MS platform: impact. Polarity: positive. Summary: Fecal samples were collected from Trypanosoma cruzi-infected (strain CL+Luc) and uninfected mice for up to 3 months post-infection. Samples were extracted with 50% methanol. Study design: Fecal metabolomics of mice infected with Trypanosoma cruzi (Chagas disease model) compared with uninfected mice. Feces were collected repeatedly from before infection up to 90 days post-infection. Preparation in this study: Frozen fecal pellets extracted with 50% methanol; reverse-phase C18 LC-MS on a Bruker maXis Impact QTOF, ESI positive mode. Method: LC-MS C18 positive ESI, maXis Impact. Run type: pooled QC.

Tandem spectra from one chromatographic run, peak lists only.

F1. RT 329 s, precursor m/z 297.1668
79.0621; 4
81.0767; 5
105.0743; 4
107.0872; 5
116.0524; 4
119.0900; 5
123.0478; 100
124.0516; 5
133.0210; 8
133.0558; 10
137.0630; 7
145.0715; 5
145.1043; 6
149.0626; 5
153.0724; 10
154.0789; 16
158.9297; 4
171.1210; 6
173.0518; 6
173.0835; 5
174.0965; 35
191.0628; 4
201.0974; 4
203.1165; 28
209.0722; 4
225.1340; 6
232.1354; 9
247.0904; 4
249.1041; 7

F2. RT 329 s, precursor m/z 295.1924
81.0765; 6
93.0729; 7
95.0903; 10
105.0739; 6
107.0902; 12
123.0484; 100
133.1045; 7
134.1085; 8
135.0419; 7
137.0646; 10
145.0730; 6
147.1213; 8
149.0624; 8
151.0336; 8
152.9550; 7
154.0814; 15
159.1210; 12
160.0624; 7
163.0780; 11
169.0741; 12
170.0817; 12
174.0936; 28
177.0900; 13
183.0903; 8
190.0998; 8
191.0622; 8
196.0985; 11
203.1130; 30
206.1209; 8
215.1226; 18
224.1283; 50
232.1361; 9
233.1352; 18
242.1345; 7
249.1055; 7
277.1825; 6

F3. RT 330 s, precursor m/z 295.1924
81.0746; 6
93.0746; 14
96.0377; 6
107.0901; 19
109.1053; 8
123.0481; 100
133.0524; 7
133.1057; 6
134.0629; 8
135.1210; 6
147.1180; 10
148.1279; 6
151.1126; 7
153.0711; 6
154.0796; 21
157.1048; 6
159.0360; 6
159.1205; 11
160.0633; 7
163.0804; 8
170.0816; 6
171.0347; 6
174.0961; 31
183.0896; 7
190.0992; 7
197.1145; 6
203.1141; 41
207.0585; 9
213.0824; 7
215.1216; 11
217.0833; 11
224.1274; 47
232.1343; 11
233.1350; 26
249.1000; 7
289.1314; 7

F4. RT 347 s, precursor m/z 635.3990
246.0406; 1
536.2363; 3
537.2449; 1
563.3783; 21
564.3813; 6
565.3923; 1
635.3996; 100

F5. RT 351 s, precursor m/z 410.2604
81.0758; 13
95.0884; 14
107.0880; 21
109.1068; 17
121.1052; 20
131.0888; 13
133.1064; 15
145.1066; 36
147.1215; 16
149.1009; 12
149.1379; 43
157.1072; 16
159.1201; 35
161.1386; 25
163.1523; 13
171.1145; 12
199.1507; 12
201.1660; 20
215.1823; 26
227.1442; 13
309.2584; 100
310.2654; 14
319.2476; 18
327.2699; 14
337.2557; 44
355.2631; 87
356.2701; 41
357.2839; 17
373.2774; 25
392.2602; 18
395.2913; 15
401.2514; 13
401.7618; 13

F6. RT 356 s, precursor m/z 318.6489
95.0913; 8
105.0723; 9
107.0903; 29
119.0894; 16
121.1068; 13
131.0913; 9
145.1045; 12
146.1101; 8
147.1203; 21
159.1208; 8
171.1207; 8
185.9913; 6
199.1497; 8
202.0202; 14
204.0023; 26
205.0569; 6
210.0497; 14
213.1683; 10
220.0303; 24
222.0110; 46
228.0585; 12
236.0271; 8
238.0409; 25
239.1840; 12
240.0221; 20
246.0110; 15
254.0357; 15
254.2033; 7
256.0507; 19
264.0215; 38
265.0257; 6
271.1189; 7
282.0320; 100
283.0366; 13
283.1238; 8
300.0418; 21

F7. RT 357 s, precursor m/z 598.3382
121.1050; 3
126.0252; 3
133.1026; 4
145.1053; 4
146.0643; 59
147.0689; 10
147.1206; 7
159.1211; 6
162.0586; 100
163.0606; 9
190.0537; 69
191.0565; 6
192.0644; 4
199.1534; 6
208.0644; 98
209.0682; 15
209.1339; 5
213.1660; 4
227.1455; 3
227.1800; 5
245.1559; 7
259.1670; 3
273.1902; 4
319.2429; 6
337.2548; 17
355.2655; 94
356.2676; 28
462.2693; 23
463.2744; 6
464.2824; 3
480.2776; 3

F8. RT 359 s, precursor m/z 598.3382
126.0262; 4
145.1068; 4
146.0643; 37
147.0720; 4
159.1208; 4
162.0592; 94
163.0621; 14
190.0534; 69
191.0575; 4
208.0640; 100
209.0664; 8
209.1346; 3
227.1487; 4
227.1810; 3
245.1558; 7
319.2441; 5
337.2549; 14
355.2651; 85
356.2689; 25
357.2806; 3
462.2697; 22
463.2740; 7

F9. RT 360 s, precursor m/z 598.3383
109.1049; 3
145.1061; 4
146.0645; 37
147.1204; 5
159.1201; 4
161.1355; 4
162.0588; 100
163.0632; 13
190.0544; 53
191.0564; 5
208.0643; 86
209.0671; 11
209.1328; 4
213.1668; 5
221.1565; 3
227.1480; 6
245.1573; 6
247.1765; 3
319.2436; 9
337.2535; 15
338.2565; 4
355.2237; 4
355.2657; 66
356.2702; 24
357.2661; 3
462.2661; 26
463.2615; 5
464.2641; 4

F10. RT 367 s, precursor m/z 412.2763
93.0749; 5
95.0908; 9
105.0745; 6
107.0900; 8
109.1062; 10
119.0889; 7
121.1060; 8
133.1056; 8
135.1202; 13
145.1056; 5
147.1209; 11
149.1358; 14
159.1219; 5
161.1370; 16
163.1517; 7
175.1519; 9
181.1261; 4
187.1525; 4
195.1414; 6
201.1674; 8
215.1822; 12
217.1983; 4
221.1569; 7
229.2010; 4
243.2149; 5
247.1723; 12
249.1876; 6
261.1882; 9
263.2017; 5
275.2018; 11
321.2633; 4
339.2703; 5
357.2816; 100
358.2833; 24
359.2892; 5
395.2273; 9

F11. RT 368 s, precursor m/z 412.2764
81.0752; 5
95.0901; 9
107.0902; 6
109.1074; 7
119.0894; 8
121.1058; 10
133.1059; 9
135.1211; 14
145.1054; 4
147.1216; 11
149.1374; 15
159.1208; 6
161.1378; 14
163.1517; 6
173.1379; 4
175.1523; 7
181.1262; 6
187.1529; 5
189.1675; 6
195.1421; 7
201.1682; 8
203.1853; 5
207.1397; 4
215.1850; 13
221.1575; 7
229.2007; 5
235.1736; 5
243.2151; 9
247.1720; 13
261.1887; 10
263.2090; 4
275.2050; 11
355.2675; 4
357.2816; 100
358.2854; 23
395.2271; 11

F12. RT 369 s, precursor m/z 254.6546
81.0749; 33
91.0596; 41
93.0752; 68
95.0901; 47
97.9720; 25
105.0742; 48
107.0910; 59
109.1058; 36
119.0901; 48
123.0442; 46
130.0515; 47
133.1059; 32
135.1205; 31
143.0582; 35
144.0674; 27
145.1040; 27
147.1214; 40
149.1372; 32
150.0667; 34
157.0741; 41
161.1371; 29
170.0826; 62
175.0320; 25
177.0907; 30
178.0988; 30
184.0976; 47
185.0539; 27
193.0436; 36
197.1043; 28
199.0692; 28
203.0623; 39
207.0570; 34
217.0764; 44
225.1359; 100
239.0980; 41
251.0976; 26

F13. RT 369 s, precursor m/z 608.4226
195.1426; 3
215.1824; 4
221.1571; 4
247.1724; 3
275.2061; 3
339.2707; 5
357.2815; 100
358.2844; 28
359.2869; 5
402.2633; 3
403.2725; 3
412.2736; 4
413.2399; 4
429.2350; 4
431.2482; 17
432.2511; 4
447.2431; 16
449.2591; 47
450.2619; 11
465.2532; 4
467.2704; 19
468.2722; 4

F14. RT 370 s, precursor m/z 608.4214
149.1360; 3
161.1379; 3
195.1414; 3
215.1841; 3
221.1565; 3
247.1695; 3
261.1902; 4
275.2050; 4
339.2703; 4
357.2811; 100
358.2838; 26
359.2845; 3
411.2692; 4
413.2365; 3
431.2485; 15
432.2530; 4
447.2423; 12
448.2436; 4
449.2593; 43
450.2615; 11
467.2695; 17
468.2727; 5

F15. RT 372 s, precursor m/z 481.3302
135.1214; 3
147.0854; 2
149.1000; 6
161.1369; 3
184.0753; 2
192.1159; 2
271.1873; 2
306.2818; 37
307.2862; 9
313.2189; 3
335.1873; 2
341.2170; 3
353.2049; 3
357.2799; 2
396.2257; 2
397.2749; 11
398.2727; 2
413.2418; 2
414.2410; 4
419.2548; 2
420.2740; 2
431.2477; 2
432.2573; 8
435.2496; 3
437.2633; 25
438.2679; 8
439.2741; 1
443.2449; 2
450.2668; 10
451.2630; 3
463.3074; 2
468.2727; 3
479.2727; 2
481.3308; 100

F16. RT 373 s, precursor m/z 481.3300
81.0759; 2
109.1089; 2
147.1213; 3
149.1011; 3
159.1196; 3
161.1362; 3
162.1414; 2
184.0746; 3
189.1321; 2
191.1094; 2
306.2818; 39
307.2852; 15
313.2212; 2
314.2238; 2
331.2240; 2
341.2112; 3
353.2007; 2
397.2697; 8
398.2806; 4
413.2397; 3
414.2380; 3
419.2545; 2
431.2481; 4
432.2506; 6
433.2474; 2
435.2530; 3
437.2663; 19
438.2687; 6
449.2610; 5
450.2634; 8
451.2597; 3
463.3167; 2
468.2782; 4
479.2590; 2
479.3057; 2
481.3306; 100

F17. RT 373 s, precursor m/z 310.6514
93.0739; 4
95.0891; 5
105.0753; 4
107.0883; 6
119.0902; 7
123.0481; 5
133.1061; 8
135.1199; 5
143.0899; 5
145.1044; 13
147.1217; 12
159.1181; 8
161.1318; 6
171.1207; 9
173.1358; 6
184.0132; 7
185.1385; 7
186.0250; 9
199.1479; 7
200.1578; 4
202.0204; 21
204.0369; 13
213.1680; 6
220.0365; 21
222.0452; 12
227.1813; 5
230.0171; 13
238.0416; 36
239.0514; 4
240.0584; 20
248.0249; 41
254.2067; 5
266.0365; 100
267.0424; 13
273.1869; 4
284.0475; 9

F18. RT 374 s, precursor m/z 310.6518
91.0585; 5
93.0751; 7
105.0745; 8
119.0909; 4
121.1026; 6
133.1043; 11
135.1211; 4
145.1068; 10
146.1125; 4
147.1209; 11
157.1054; 6
159.1208; 10
173.1377; 8
184.0111; 11
185.1346; 10
186.0261; 15
199.1520; 6
202.0218; 19
204.0383; 15
213.1680; 6
220.0316; 37
222.0457; 17
230.0157; 20
231.0179; 5
238.0421; 41
239.0419; 5
239.1820; 7
240.0578; 29
241.0645; 5
248.0263; 52
249.0292; 5
254.2090; 6
255.2121; 4
266.0373; 100
267.0401; 14
284.0500; 13

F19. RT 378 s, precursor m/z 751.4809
131.0751; 1
679.4600; 10
680.4651; 3
681.4601; 1
751.4822; 100

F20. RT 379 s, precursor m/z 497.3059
104.1122; 6
131.0750; 10
184.0770; 17
194.1094; 5
230.1216; 5
333.2450; 6
357.2861; 5
367.2165; 14
385.2276; 9
413.2423; 5
433.2811; 7
449.1887; 5
449.2542; 11
461.2917; 25
461.7938; 17
462.2964; 7
494.3449; 4
495.3091; 23
497.3065; 100

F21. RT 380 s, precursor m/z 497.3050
104.1129; 8
107.0871; 6
131.0743; 7
145.1065; 8
184.0747; 9
195.0073; 8
230.1202; 8
279.1635; 5
333.2420; 7
334.2484; 12
335.1834; 6
367.2178; 15
385.2290; 7
431.2462; 8
449.2586; 12
461.2901; 21
461.7931; 12
462.2917; 9
494.3408; 7
495.3055; 32
497.3030; 100

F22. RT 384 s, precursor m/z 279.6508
79.0571; 7
81.0748; 12
86.1023; 17
93.0761; 13
95.0894; 12
98.9815; 7
104.1123; 49
105.0794; 6
112.9970; 26
118.9263; 8
125.0035; 20
131.0043; 22
133.1058; 7
135.1219; 7
136.9357; 35
149.0152; 9
149.1370; 8
150.0433; 6
154.9465; 20
159.1228; 6
161.1368; 7
162.9505; 13
166.0659; 7
170.0842; 6
172.9560; 18
180.9610; 23
184.0773; 100
185.0793; 6
190.9662; 9
198.9713; 18
207.0570; 5
210.9719; 5
216.9825; 20
224.1082; 6
225.1346; 12
228.9866; 7

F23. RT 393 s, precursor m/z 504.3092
104.1111; 7
109.1063; 5
131.0744; 9
135.1225; 5
174.0942; 6
181.0848; 12
184.0776; 10
194.1147; 5
320.1899; 5
468.2972; 41
468.8022; 27
469.3106; 9
501.3552; 17
502.3532; 6
504.3118; 100

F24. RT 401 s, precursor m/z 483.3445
149.1028; 4
308.2990; 15
481.2984; 10
481.3301; 11
483.3450; 100

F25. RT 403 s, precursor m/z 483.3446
308.2989; 3
481.2921; 17
481.3294; 13
483.3451; 100

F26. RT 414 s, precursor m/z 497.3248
104.1126; 4
184.0769; 14
479.3109; 3
495.3100; 10
497.3247; 100

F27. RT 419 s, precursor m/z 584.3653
131.0752; 18
133.0893; 2
135.1214; 3
141.0235; 2
201.0988; 3
259.1415; 2
369.3503; 4
548.3538; 19
548.8558; 17
549.3618; 6
584.3630; 100

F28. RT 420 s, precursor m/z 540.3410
103.0792; 3
131.0736; 10
132.0777; 3
133.0916; 3
201.0997; 3
230.1236; 3
242.2884; 4
259.1444; 3
504.3307; 25
504.8302; 16
505.3307; 6
537.3376; 3
540.3404; 100

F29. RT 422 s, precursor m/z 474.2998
131.0782; 6
165.0938; 7
187.1498; 4
201.1006; 7
438.2917; 35
438.7963; 18
474.3010; 100

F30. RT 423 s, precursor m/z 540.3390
131.0751; 5
175.1365; 3
419.2217; 2
504.3268; 11
504.8307; 8
505.3305; 3
511.3367; 2
540.3422; 100

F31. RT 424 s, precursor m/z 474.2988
105.0754; 4
131.0746; 9
165.0927; 4
214.1252; 3
230.1166; 4
259.1399; 5
331.2130; 4
403.2239; 3
438.2899; 29
438.7891; 17
439.2867; 4
451.2726; 3
474.3000; 100

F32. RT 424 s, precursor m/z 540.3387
115.0803; 2
131.0771; 3
175.1382; 2
230.1223; 2
361.1885; 4
504.3313; 6
504.8332; 5
511.3420; 2
511.8365; 2
540.3401; 100

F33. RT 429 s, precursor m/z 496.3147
124.0453; 4
460.3051; 3
467.3038; 5
496.3125; 100

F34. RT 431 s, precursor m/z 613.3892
131.0747; 14
142.9438; 2
199.0204; 2
230.1199; 3
577.3773; 21
577.8797; 14
578.3766; 5
613.3877; 100

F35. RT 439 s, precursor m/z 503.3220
131.0755; 8
451.2695; 3
467.3112; 32
467.8135; 17
468.3164; 6
501.3510; 6
503.3197; 100

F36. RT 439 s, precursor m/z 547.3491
117.0951; 3
175.1372; 3
184.0780; 2
375.1982; 2
433.2418; 1
487.2806; 1
491.2848; 2
505.3207; 2
511.8463; 2
518.3455; 3
523.3349; 3
545.3727; 1
547.3477; 100

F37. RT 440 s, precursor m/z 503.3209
131.0728; 4
201.0989; 4
230.1139; 3
467.3105; 38
467.8087; 20
468.3166; 11
501.3575; 15
503.3221; 100

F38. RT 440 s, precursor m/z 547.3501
103.0437; 2
117.0945; 1
175.1348; 2
184.0765; 2
375.1995; 2
433.2380; 1
487.3159; 2
488.2863; 1
491.2875; 2
505.3395; 2
511.3370; 4
511.8275; 2
518.3466; 4
518.8395; 3
523.3243; 2
547.3478; 100

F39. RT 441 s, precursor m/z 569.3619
103.0439; 3
117.0963; 2
142.9418; 4
175.1389; 2
303.1386; 2
533.3548; 5
534.3573; 2
540.3569; 2
569.3615; 100

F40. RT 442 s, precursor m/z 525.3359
104.1121; 9
184.0764; 37
185.0800; 5
389.2592; 3
489.3297; 3
489.8310; 6
490.3335; 3
496.3399; 4
525.3356; 100
